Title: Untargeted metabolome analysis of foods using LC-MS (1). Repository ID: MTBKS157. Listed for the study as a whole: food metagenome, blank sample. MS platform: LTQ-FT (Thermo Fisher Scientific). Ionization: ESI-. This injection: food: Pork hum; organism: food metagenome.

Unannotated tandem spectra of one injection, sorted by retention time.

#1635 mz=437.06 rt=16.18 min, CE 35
#mz,rel_int
254.98,22
256.85,20
260.97,25
325.08,22
369.23,28
393.02,11
399.13,16
400.07,21
401.15,100
418.97,37

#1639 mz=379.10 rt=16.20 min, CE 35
#mz,rel_int
343.15,100

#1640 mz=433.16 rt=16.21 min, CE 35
#mz,rel_int
343.15,100
395.00,2
397.10,5

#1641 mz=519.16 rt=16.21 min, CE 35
#mz,rel_int
174.95,100
259.11,8
401.05,6
403.09,5
429.02,7
472.91,5
481.20,7
483.07,22
498.77,5
501.28,8

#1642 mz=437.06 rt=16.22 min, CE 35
#mz,rel_int
260.92,36
300.95,28
309.23,18
324.76,45
332.51,15
369.22,33
391.00,29
399.13,27
401.14,100
419.12,72

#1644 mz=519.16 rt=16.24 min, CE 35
#mz,rel_int
174.96,100
238.72,4
259.06,12
420.95,3
429.06,8
461.01,9
472.75,5
473.46,5
474.88,4
483.14,23

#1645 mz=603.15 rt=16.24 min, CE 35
#mz,rel_int
240.99,4
259.09,87
505.22,100
509.86,3
513.16,9
542.13,3
565.39,5
566.90,17
568.31,3
585.31,7

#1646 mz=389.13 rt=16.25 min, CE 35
#mz,rel_int
175.03,28
213.03,3
241.22,3
261.11,3
313.04,4
317.45,4
320.94,10
343.23,100
352.91,30
370.95,12

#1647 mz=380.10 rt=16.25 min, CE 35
#mz,rel_int
322.18,11
343.18,92
344.24,100
362.05,2

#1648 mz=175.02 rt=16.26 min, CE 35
#mz,rel_int
70.85,7
72.99,2
84.97,5
86.83,2
100.85,3
112.99,7
114.91,100
116.99,6
130.81,5

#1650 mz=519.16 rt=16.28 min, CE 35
#mz,rel_int
175.03,100
259.14,9
297.33,4
399.44,5
428.97,19
451.10,4
473.01,6
483.00,29
498.14,7
500.95,7

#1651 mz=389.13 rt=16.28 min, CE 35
#mz,rel_int
146.73,5
175.01,66
190.93,8
207.09,7
213.17,8
259.13,7
343.18,100
353.06,37
370.42,18
371.37,17

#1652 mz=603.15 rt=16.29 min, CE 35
#mz,rel_int
257.70,3
259.07,83
471.99,4
505.29,100
512.78,5
556.96,6
565.27,14
566.69,9
584.22,5
585.15,14

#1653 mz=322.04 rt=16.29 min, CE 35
#mz,rel_int
210.99,100

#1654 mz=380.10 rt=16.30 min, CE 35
#mz,rel_int
322.12,17
343.18,98
344.17,100
362.08,3

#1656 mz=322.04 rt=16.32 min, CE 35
#mz,rel_int
211.03,100

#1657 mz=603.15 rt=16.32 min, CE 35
#mz,rel_int
198.95,5
240.86,4
259.00,89
342.95,2
505.20,100
513.18,10
565.26,14
566.91,6
572.54,3
585.17,14

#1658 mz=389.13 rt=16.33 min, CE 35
#mz,rel_int
175.11,14
203.22,2
213.00,4
277.12,3
291.26,2
321.04,6
331.34,5
343.15,100
353.00,12
370.88,15

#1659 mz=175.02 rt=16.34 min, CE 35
#mz,rel_int
70.93,8
72.95,2
84.96,5
100.95,3
113.01,8
114.85,100
116.89,9
126.94,3
130.93,3

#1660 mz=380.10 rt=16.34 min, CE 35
#mz,rel_int
322.17,17
343.19,70
344.19,100
361.93,2

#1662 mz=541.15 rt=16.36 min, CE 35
#mz,rel_int
196.90,3
505.21,100

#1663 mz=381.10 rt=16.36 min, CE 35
#mz,rel_int
343.18,100
344.17,18
345.25,11

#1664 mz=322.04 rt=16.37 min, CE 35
#mz,rel_int
210.98,100

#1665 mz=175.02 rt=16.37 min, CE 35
#mz,rel_int
70.86,8
84.93,5
100.94,4
112.87,8
114.88,100
116.95,9
130.84,2

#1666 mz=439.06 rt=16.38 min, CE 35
#mz,rel_int
174.96,42
256.95,29
302.60,20
328.13,20
371.06,24
392.86,38
400.41,33
401.16,42
403.08,100
420.87,36

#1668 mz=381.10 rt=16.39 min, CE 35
#mz,rel_int
343.17,100
344.19,22
345.22,12

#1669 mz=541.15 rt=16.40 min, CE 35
#mz,rel_int
196.94,2
505.21,100

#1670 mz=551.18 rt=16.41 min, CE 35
#mz,rel_int
369.04,2
461.06,5
490.93,3
505.18,100
512.98,3
515.01,9
532.99,4

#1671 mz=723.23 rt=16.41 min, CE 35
#mz,rel_int
360.97,20
379.03,100
539.30,21
585.58,15
603.21,15
676.83,98
680.21,23
684.83,36
685.48,23
687.09,57

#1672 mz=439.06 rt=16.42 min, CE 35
#mz,rel_int
175.01,11
259.07,23
307.14,11
310.99,25
326.98,21
370.85,20
393.06,60
401.14,35
403.06,100
421.08,23

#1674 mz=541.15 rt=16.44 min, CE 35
#mz,rel_int
196.99,2
505.22,100

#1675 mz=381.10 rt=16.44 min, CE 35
#mz,rel_int
343.17,100
344.15,25
345.24,10

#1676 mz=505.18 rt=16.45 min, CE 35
#mz,rel_int
160.87,36
178.90,42
221.01,25
262.84,17
281.00,16
325.21,60
343.23,17
415.16,6
459.10,100
469.18,18

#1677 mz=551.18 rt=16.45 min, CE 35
#mz,rel_int
374.84,3
460.99,4
505.20,100
513.13,3
514.35,5
515.10,12

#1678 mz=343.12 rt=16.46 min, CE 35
#mz,rel_int
100.87,6
112.96,13
118.91,14
130.91,8
142.96,21
144.08,6
161.02,12
175.00,23
178.90,100
179.97,38

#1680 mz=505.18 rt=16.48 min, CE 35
#mz,rel_int
160.94,36
178.95,27
221.09,52
262.92,18
280.89,12
325.19,52
343.18,9
379.07,8
459.08,100
469.05,8

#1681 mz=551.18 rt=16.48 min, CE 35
#mz,rel_int
207.00,3
461.02,2
505.15,100
515.03,8

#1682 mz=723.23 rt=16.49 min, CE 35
#mz,rel_int
378.91,100
542.99,14
557.82,15
603.45,23
637.91,22
655.25,17
677.06,38
686.74,44
687.36,13
705.21,43

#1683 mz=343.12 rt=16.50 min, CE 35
#mz,rel_int
100.92,5
112.91,16
118.94,14
130.86,6
143.04,16
149.00,5
161.01,16
175.05,25
178.92,100
179.92,27

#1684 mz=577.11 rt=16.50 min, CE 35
#mz,rel_int
174.99,59
233.03,100
394.70,35
444.16,16
576.76,16

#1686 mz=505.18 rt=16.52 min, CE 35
#mz,rel_int
161.02,35
178.92,23
221.07,36
262.94,6
281.01,16
323.14,7
325.23,37
343.19,13
459.09,100
469.09,8

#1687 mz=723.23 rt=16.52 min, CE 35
#mz,rel_int
378.97,100
604.93,17
633.05,14
664.76,19
677.22,18
684.53,22
685.14,20
687.07,79
692.53,24
705.10,38

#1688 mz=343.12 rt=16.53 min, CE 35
#mz,rel_int
112.96,100
118.75,40
132.19,23
161.08,15
167.91,21
175.06,57
179.92,79
204.22,15
226.19,13
266.26,47

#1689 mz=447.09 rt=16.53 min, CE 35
#mz,rel_int
386.95,4
401.10,100
408.92,2
411.04,9
428.34,3
429.07,3

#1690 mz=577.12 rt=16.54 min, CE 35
#mz,rel_int
172.73,7
175.06,21
232.93,100
381.09,10
505.23,7
509.07,8
530.96,18
540.94,14
558.39,11
559.44,12

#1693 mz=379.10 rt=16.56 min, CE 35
#mz,rel_int
343.15,100

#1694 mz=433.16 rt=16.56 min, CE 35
#mz,rel_int
343.16,100
397.07,4

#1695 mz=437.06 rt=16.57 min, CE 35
#mz,rel_int
254.87,28
256.97,10
324.99,11
346.79,21
369.02,25
390.88,30
399.04,24
400.42,13
401.13,100
419.09,53

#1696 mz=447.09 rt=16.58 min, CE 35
#mz,rel_int
322.09,2
356.92,4
379.07,7
401.24,100
403.42,3
409.39,7
411.24,11
412.42,3
428.23,5
429.28,9

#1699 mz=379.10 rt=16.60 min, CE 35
#mz,rel_int
343.15,100

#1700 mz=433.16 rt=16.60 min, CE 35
#mz,rel_int
343.15,100
397.09,4

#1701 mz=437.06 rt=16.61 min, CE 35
#mz,rel_int
254.90,25
324.75,24
346.08,35
347.12,23
369.07,38
390.58,22
398.99,18
400.23,30
401.20,100
419.00,56

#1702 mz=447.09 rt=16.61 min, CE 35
#mz,rel_int
348.94,3
401.18,100
408.94,3
411.18,18
412.28,2
428.49,7
429.32,5

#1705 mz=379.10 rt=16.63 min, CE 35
#mz,rel_int
343.21,100

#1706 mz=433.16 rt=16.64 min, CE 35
#mz,rel_int
343.15,100
397.11,4

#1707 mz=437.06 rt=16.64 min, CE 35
#mz,rel_int
225.18,12
255.06,16
275.06,15
317.44,13
346.25,13
347.12,12
352.94,15
369.01,37
390.82,24
401.08,100

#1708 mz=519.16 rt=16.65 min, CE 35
#mz,rel_int
175.01,100
258.92,4
343.17,6
346.98,3
387.63,12
428.96,6
459.96,3
473.23,6
482.99,37
500.52,6

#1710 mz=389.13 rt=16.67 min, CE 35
#mz,rel_int
175.03,6
207.21,3
208.89,4
241.12,3
259.22,4
321.10,3
331.09,9
343.24,100
352.95,18
370.66,8

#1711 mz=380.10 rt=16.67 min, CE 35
#mz,rel_int
322.15,15
343.20,46
344.17,100

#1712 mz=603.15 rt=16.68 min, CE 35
#mz,rel_int
241.11,11
259.00,81
423.12,2
505.34,100
512.97,4
535.04,3
556.96,13
565.10,4
566.90,10
584.95,11
